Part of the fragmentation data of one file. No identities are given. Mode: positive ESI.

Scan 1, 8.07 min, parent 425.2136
m/e | 119.928 | 161.629 | 189.164 | 217.131
Height | 28 | 28 | 32 | 100

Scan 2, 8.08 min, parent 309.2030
m/e | 55.055 | 67.055 | 221.848
Height | 42 | 100 | 68

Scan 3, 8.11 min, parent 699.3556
m/e | 137.088
Height | 100

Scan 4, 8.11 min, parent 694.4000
m/e | 133.756
Height | 100

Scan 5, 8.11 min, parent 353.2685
m/e | 55.055 | 79.055 | 81.070 | 145.101 | 173.132 | 215.056
Height | 14 | 42 | 100 | 13 | 16 | 38

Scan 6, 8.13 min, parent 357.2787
m/e | 79.055 | 91.058 | 105.070 | 107.086 | 131.086 | 173.132 | 183.118 | 195.138 | 211.148 | 247.169
Height | 39 | 33 | 66 | 100 | 19 | 17 | 9 | 21 | 17 | 47

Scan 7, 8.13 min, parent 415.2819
m/e | 84.486 | 91.054 | 183.713
Height | 63 | 100 | 72

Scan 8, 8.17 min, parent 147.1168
m/e | 105.070
Height | 100

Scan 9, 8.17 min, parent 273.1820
m/e | 124.480 | 215.630
Height | 25 | 100

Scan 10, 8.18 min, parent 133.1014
m/e | 82.131
Height | 100

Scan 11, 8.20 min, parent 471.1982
m/e | 80.928 | 163.039 | 189.790 | 223.801 | 287.126 | 303.198 | 373.126
Height | 7 | 9 | 6 | 8 | 6 | 6 | 100

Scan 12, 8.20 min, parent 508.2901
m/e | 55.536 | 214.227
Height | 100 | 98
